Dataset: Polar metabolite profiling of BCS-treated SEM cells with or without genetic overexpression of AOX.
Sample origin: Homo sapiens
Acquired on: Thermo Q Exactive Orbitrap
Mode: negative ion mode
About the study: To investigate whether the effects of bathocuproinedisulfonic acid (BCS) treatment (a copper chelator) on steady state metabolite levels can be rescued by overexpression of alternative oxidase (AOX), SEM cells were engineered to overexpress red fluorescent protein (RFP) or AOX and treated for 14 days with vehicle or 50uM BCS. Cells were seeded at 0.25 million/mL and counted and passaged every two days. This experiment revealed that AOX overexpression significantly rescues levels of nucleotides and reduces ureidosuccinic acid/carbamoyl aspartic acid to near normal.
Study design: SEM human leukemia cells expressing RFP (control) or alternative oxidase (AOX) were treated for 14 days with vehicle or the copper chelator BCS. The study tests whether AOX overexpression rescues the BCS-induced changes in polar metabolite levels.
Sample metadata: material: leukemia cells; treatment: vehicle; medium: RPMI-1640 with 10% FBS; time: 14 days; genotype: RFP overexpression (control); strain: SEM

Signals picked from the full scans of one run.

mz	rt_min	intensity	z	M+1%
584.977	5.93	2.6e5	-	-
261.009	5.93	2.2e5	-	-
94.996	5.93	2.2e5	-	-
201.982	5.93	1.9e5	-	-
135.945	5.93	1.4e5	-	-
166.054	5.95	3.4e5	-	-
198.986	5.95	2.0e5	-	-
88.988	5.95	1.4e5	-	-
106.996	5.98	3.9e5	-	-
84.332	5.98	3.3e5	-	-
564.021	5.98	1.2e5	-	-
608.975	5.98	1.1e5	-	-
322.981	5.98	1.1e5	-	-
372.971	5.98	1.0e5	-	-
173.082	5.98	1.0e5	-	-
264.160	6.00	1.5e5	-	-
231.982	6.00	8.9e5	-	-
229.959	6.00	3.4e5	-	-
311.169	6.00	2.3e5	-	-
169.000	6.00	1.6e5	-	-
113.991	6.00	1.5e5	-	-
762.972	6.00	1.5e5	-	-
74.991	6.00	1.5e5	-	-
156.001	6.00	1.3e5	-	-
277.944	6.00	1.2e5	-	-
372.026	6.00	1.1e5	-	-
269.212	6.00	8.5e4	-	-
326.188	6.00	5.5e4	-	-
275.044	6.02	9.9e4	-	-
143.108	6.03	9.8e5	-	-
153.992	6.03	5.2e5	-	-
103.040	6.03	1.7e5	-	-
98.025	6.03	1.5e5	-	-
153.947	6.03	8.7e4	-	-
263.041	6.03	8.2e4	-	-
290.013	6.03	7.9e4	-	-
469.010	6.03	5.7e4	-	-
230.990	6.05	9.1e5	-	-
115.076	6.05	8.4e5	-	-
231.990	6.05	8.4e5	-	-
148.994	6.05	8.3e5	-	-
232.974	6.05	8.3e5	-	-
178.992	6.05	7.2e5	-	-
394.757	6.05	6.4e5	-	-
233.982	6.05	6.3e5	-	-
227.005	6.05	5.9e5	-	-
71.014	6.05	4.5e5	-	-
428.932	6.05	4.1e5	-	-
184.961	6.05	3.8e5	-	-
364.052	6.05	3.3e5	-	-
245.982	6.05	3.1e5	-	-
87.996	6.05	2.6e5	-	-
152.985	6.05	2.4e5	-	-
204.979	6.05	2.3e5	-	-
110.025	6.05	2.2e5	-	-
88.004	6.05	1.7e5	-	-
222.982	6.05	1.6e5	-	-
305.970	6.05	1.5e5	-	-
197.979	6.05	1.5e5	-	-
154.981	6.05	1.5e5	-	-
122.007	6.05	1.4e5	-	-
153.988	6.05	1.2e5	-	-
472.943	6.05	1.1e5	-	-
167.988	6.05	1.1e5	-	-
307.047	6.05	9.9e4	-	-
90.750	6.05	7.7e4	-	-
277.018	6.08	3.5e5	-	-
115.004	6.08	2.7e5	-	-
219.015	6.08	2.2e5	-	-
348.029	6.08	1.8e5	-	-
563.008	6.08	1.6e5	-	-
339.200	6.08	1.6e5	-	-
539.011	6.08	1.3e5	-	-
152.035	6.08	9.4e4	-	-
627.950	6.08	9.2e4	-	-
261.149	6.08	8.5e4	-	-
247.026	6.08	8.3e4	-	-
596.981	6.08	6.0e4	-	-
365.035	6.10	2.7e5	-	-
362.809	6.10	5.5e4	-	-
145.014	6.10	1.2e6	-	-
102.020	6.10	1.2e6	-	-
144.002	6.10	2.1e5	-	-
127.004	6.10	2.0e5	-	-
214.009	6.10	1.6e5	-	-
169.087	6.10	1.3e5	-	-
118.014	6.10	1.3e5	-	-
118.041	6.10	1.1e5	-	-
250.145	6.10	8.4e4	-	-
574.082	6.10	8.0e4	-	-
84.444	6.10	8.0e4	-	-
220.007	6.10	6.6e4	-	-
312.173	6.10	6.2e4	-	-
422.004	6.12	1.3e5	-	-
275.038	6.12	8.3e4	-	-
347.026	6.13	1.4e6	-	-
83.014	6.13	6.5e5	-	-
101.024	6.13	6.2e5	-	-
131.091	6.13	2.6e5	-	-
112.012	6.13	2.2e5	-	-
401.057	6.13	2.1e5	-	-
73.029	6.13	2.0e5	-	-
242.176	6.13	1.5e5	-	-
131.024	6.13	1.4e5	-	-
208.986	6.13	1.4e5	-	-
135.945	6.13	1.2e5	-	-
86.033	6.13	1.1e5	-	-
199.098	6.13	1.0e5	-	-
201.113	6.13	9.7e4	-	-
270.101	6.13	7.8e4	-	-
185.082	6.15	1.5e5	-	-
185.118	6.15	1.3e5	-	-
137.024	6.15	1.2e5	-	-
228.993	6.15	1.2e5	-	-
802.933	6.15	1.1e5	-	-
248.002	6.15	9.0e4	-	-
141.092	6.15	8.7e4	-	-
363.178	6.15	6.7e4	-	-
289.038	6.17	1.3e6	-	-
427.054	6.17	1.3e6	-	-
398.960	6.17	1.2e6	-	-
408.058	6.17	1.0e6	-	-
394.752	6.17	9.7e5	-	-
390.036	6.17	8.9e5	-	-
321.985	6.17	7.3e5	-	-
277.994	6.17	5.7e5	-	-
232.974	6.17	5.7e5	-	-
233.982	6.17	5.2e5	-	-
242.982	6.17	4.2e5	-	-
595.985	6.17	4.0e5	-	-
415.010	6.17	3.8e5	-	-
423.059	6.17	3.7e5	-	-
460.903	6.17	3.3e5	-	-
407.028	6.17	3.1e5	-	-
245.982	6.17	3.1e5	-	-
390.049	6.17	3.1e5	-	-
425.004	6.17	3.0e5	-	-
284.268	6.17	2.9e5	-	-
227.005	6.17	2.8e5	-	-
321.001	6.17	2.8e5	-	-
288.041	6.17	2.4e5	-	-
389.053	6.17	2.2e5	-	-
244.974	6.17	1.7e5	-	-
372.956	6.17	1.7e5	-	-
367.990	6.17	1.6e5	-	-
217.020	6.17	9.8e5	-	-
87.009	6.17	8.2e5	-	-
780.952	6.17	3.8e5	1	45
124.988	6.17	1.8e5	-	-
247.011	6.17	1.5e5	-	-
193.024	6.17	1.2e5	-	-
129.030	6.17	9.7e4	-	-
177.092	6.17	8.1e4	-	-
111.020	6.17	7.6e4	-	-
395.925	6.19	3.5e5	-	-
248.973	6.20	4.6e5	-	-
234.034	6.20	3.4e5	-	-
373.022	6.20	2.9e5	-	-
148.033	6.20	1.8e5	-	-
187.098	6.20	1.1e5	-	-
197.913	6.20	8.2e4	-	-
356.999	6.20	7.8e4	-	-
95.014	6.20	6.8e4	-	-
265.148	6.20	6.7e4	-	-
100.004	6.20	6.6e4	-	-
153.988	6.20	6.5e4	-	-
395.175	6.22	8.9e5	-	-
232.974	6.22	5.4e5	-	-
233.982	6.22	4.1e5	-	-
227.005	6.22	3.3e5	-	-
408.046	6.22	2.9e5	-	-
278.984	6.22	1.2e5	-	-
226.996	6.22	3.6e5	-	-
274.997	6.22	2.4e5	-	-
281.248	6.22	1.8e5	-	-
384.050	6.22	1.6e5	-	-
154.996	6.22	1.4e5	-	-
321.046	6.22	1.4e5	-	-
218.024	6.22	1.3e5	-	-
153.990	6.22	1.2e5	-	-
135.971	6.22	1.2e5	-	-
216.030	6.22	1.2e5	-	-
297.153	6.22	1.2e5	-	-
116.983	6.22	1.0e5	-	-
96.009	6.22	1.0e5	-	-
205.160	6.22	9.9e4	-	-
362.812	6.22	9.2e4	-	-
233.016	6.22	8.9e4	-	-
274.892	6.22	7.9e4	-	-
122.007	6.22	7.5e4	-	-
298.047	6.22	5.5e4	-	-
72.993	6.25	1.0e5	-	-
275.135	6.25	8.4e4	-	-
428.934	6.25	7.1e4	-	-
231.012	6.25	5.9e4	-	-
469.010	6.25	5.8e4	-	-
538.012	6.27	4.2e5	-	-
171.103	6.27	3.6e5	-	-
187.022	6.27	3.1e5	-	-
233.155	6.27	2.4e5	-	-
744.988	6.27	1.5e5	-	-
573.031	6.27	1.5e5	-	-
154.996	6.27	1.3e5	-	-
154.003	6.27	1.1e5	-	-
198.986	6.27	1.1e5	-	-
80.891	6.27	8.7e4	-	-
185.112	6.27	7.8e4	-	-
154.047	6.27	5.7e4	-	-
146.025	6.30	1.4e5	-	-
200.174	6.30	1.2e5	-	-
247.026	6.30	1.0e5	-	-
204.086	6.30	9.0e4	-	-
291.008	6.30	6.6e4	-	-
322.980	6.30	6.4e4	-	-
363.012	6.32	1.7e5	-	-
159.103	6.32	7.1e4	-	-
277.009	6.34	1.4e6	-	-
129.092	6.35	4.0e5	-	-
213.186	6.35	1.3e5	-	-
731.002	6.35	1.1e5	-	-
103.040	6.35	9.3e4	-	-
156.996	6.35	8.2e4	-	-
199.098	6.35	7.1e4	-	-
203.083	6.37	4.6e5	-	-
80.780	6.37	3.3e5	-	-
561.988	6.37	1.5e5	-	-
770.962	6.37	1.4e5	-	-
440.970	6.37	1.0e5	-	-
200.986	6.37	9.2e4	-	-
173.082	6.37	8.2e4	-	-
290.013	6.37	7.9e4	-	-
389.052	6.37	5.8e4	-	-
275.038	6.39	9.1e4	-	-
154.058	6.40	7.3e5	-	-
246.023	6.40	5.1e5	-	-
148.044	6.40	2.8e5	-	-
749.984	6.40	1.2e5	-	-
158.127	6.40	1.1e5	-	-
203.017	6.40	9.6e4	-	-
250.145	6.40	8.2e4	-	-
233.015	6.40	8.0e4	-	-
164.035	6.40	5.5e4	-	-
274.988	6.42	1.2e5	-	-
197.979	6.42	1.2e5	-	-
235.034	6.42	6.0e4	-	-
362.956	6.44	1.5e5	-	-
275.044	6.44	1.3e5	-	-
229.987	6.45	1.3e6	-	-
308.981	6.45	9.5e5	-	-
276.988	6.45	5.5e5	1	12
275.980	6.45	3.5e5	-	-
316.040	6.45	3.2e5	-	-
303.975	6.45	3.1e5	-	-
273.976	6.45	2.3e5	-	-
394.755	6.45	2.1e5	-	-
398.968	6.45	1.9e5	-	-
260.981	6.45	1.6e5	-	-
241.217	6.45	1.4e5	-	-
308.990	6.45	1.3e5	-	-
232.974	6.45	1.1e5	-	-
172.025	6.45	1.1e5	-	-
351.979	6.45	1.0e5	-	-
127.040	6.45	9.4e4	-	-
427.940	6.45	8.6e4	-	-
626.955	6.45	8.4e4	-	-
428.934	6.45	7.8e4	-	-
154.963	6.45	7.5e4	-	-
277.997	6.45	7.4e4	-	-
232.007	6.45	7.1e4	-	-
94.996	6.45	7.1e4	-	-
96.009	6.45	6.5e4	-	-
116.080	6.45	5.8e4	-	-
395.182	6.45	5.6e4	-	-
363.040	6.47	1.8e5	-	-
108.004	6.47	2.2e5	-	-
197.977	6.47	1.6e5	-	-
153.991	6.47	1.2e5	-	-
154.981	6.47	8.8e4	-	-
155.071	6.47	8.0e4	-	-
135.045	6.47	7.3e4	-	-
154.047	6.47	5.5e4	-	-
593.978	6.49	4.6e5	-	-
395.007	6.49	1.2e5	-	-
362.932	6.49	5.7e4	-	-
362.969	6.50	2.4e5	-	-
196.040	6.50	1.0e5	-	-
144.002	6.50	9.7e4	-	-
275.132	6.50	8.1e4	-	-
309.172	6.50	7.2e4	-	-
400.949	6.50	7.0e4	-	-
117.056	6.50	6.9e4	-	-
154.996	6.52	1.2e5	-	-
216.030	6.52	9.1e4	-	-
362.808	6.52	7.5e4	-	-
213.150	6.52	6.8e4	-	-
99.006	6.52	6.3e4	-	-
199.134	6.52	6.0e4	-	-
748.981	6.55	3.5e5	-	-
197.996	6.55	1.4e5	-	-
193.024	6.55	7.5e4	-	-
220.007	6.55	7.1e4	-	-
574.082	6.55	7.1e4	-	-
353.007	6.57	3.8e5	-	-
770.962	6.57	1.2e5	-	-
200.986	6.57	1.1e5	-	-
129.030	6.57	8.7e4	-	-
269.212	6.57	7.8e4	-	-
352.015	6.60	6.1e5	-	-
138.986	6.60	3.9e5	-	-
154.996	6.60	1.2e5	-	-
177.092	6.60	1.1e5	-	-
802.934	6.60	1.1e5	-	-
201.982	6.60	9.1e4	-	-
385.979	6.60	8.4e4	-	-
199.022	6.60	8.0e4	-	-
317.043	6.60	8.0e4	-	-
169.098	6.60	6.4e4	-	-
99.009	6.62	1.3e6	-	-
199.170	6.62	5.1e5	-	-
185.155	6.62	1.7e5	-	-
166.015	6.62	1.6e5	-	-
458.981	6.62	5.8e4	-	-
428.934	6.64	6.9e4	-	-
142.999	6.65	1.2e6	-	-
115.040	6.65	4.0e5	-	-
425.989	6.65	3.7e5	1	22
458.903	6.65	3.2e5	-	-
108.004	6.65	1.7e5	-	-
350.004	6.65	1.5e5	-	-
198.986	6.65	1.4e5	-	-
749.984	6.65	1.3e5	-	-
577.003	6.65	1.1e5	-	-
716.018	6.65	9.7e4	-	-
152.035	6.65	7.2e4	-	-
429.051	6.65	7.0e4	-	-
141.092	6.65	6.8e4	-	-
139.998	6.65	6.7e4	-	-
463.013	6.65	6.7e4	-	-
384.975	6.67	3.6e5	-	-
209.003	6.67	1.4e5	-	-
354.011	6.67	6.9e4	-	-
135.945	6.67	6.3e4	-	-
116.983	6.67	6.3e4	-	-
117.056	6.67	5.8e4	-	-
700.024	6.67	5.5e4	-	-
337.022	6.70	2.3e5	-	-
137.036	6.70	1.6e5	-	-
715.015	6.70	1.4e5	-	-
197.979	6.70	1.1e5	-	-
197.977	6.72	1.3e5	-	-
208.986	6.72	7.7e4	-	-
172.958	6.72	6.9e4	-	-
244.007	6.72	6.1e4	-	-
213.150	6.72	5.8e4	-	-
699.021	6.74	1.5e5	-	-
197.996	6.75	1.2e5	-	-
103.040	6.75	1.0e5	-	-
802.933	6.75	9.1e4	-	-
173.082	6.75	8.1e4	-	-
153.990	6.75	8.0e4	-	-
459.905	6.75	6.4e4	-	-
233.015	6.75	6.1e4	-	-
185.987	6.75	5.6e4	-	-
395.020	6.77	1.3e5	-	-
183.103	6.77	1.1e5	-	-
353.017	6.77	8.2e4	-	-
721.002	6.80	1.3e5	-	-
135.045	6.80	1.0e5	-	-
111.020	6.80	6.0e4	-	-
142.999	6.82	1.2e6	-	-
121.029	6.82	1.1e6	-	-
143.108	6.82	8.8e5	-	-
112.988	6.85	5.7e5	-	-
334.996	6.85	9.7e4	-	-
116.080	6.85	6.8e4	-	-
303.045	6.85	6.8e4	-	-
151.981	6.85	5.8e4	-	-
334.975	6.87	6.0e4	-	-
108.003	6.87	1.3e5	-	-
408.047	6.87	7.7e4	-	-
254.015	6.90	1.1e6	-	-
236.005	6.90	2.6e5	-	-
207.023	6.90	7.8e4	-	-
518.016	6.90	5.8e4	-	-
335.050	6.92	5.8e4	-	-
394.987	6.93	1.7e5	-	-
792.940	6.93	1.5e5	-	-
144.002	6.93	9.9e4	-	-
427.941	6.93	6.2e4	-	-
159.103	6.95	5.8e4	-	-
335.033	6.98	9.2e4	-	-
407.063	6.98	6.6e4	-	-
356.999	7.00	2.2e5	-	-
87.009	7.00	5.1e5	-	-
226.996	7.00	2.5e5	1	11
197.996	7.00	1.0e5	-	-
255.019	7.00	8.5e4	1	25
527.043	7.02	1.1e5	1	31
99.009	7.03	1.3e6	-	-
112.988	7.03	6.4e5	-	-
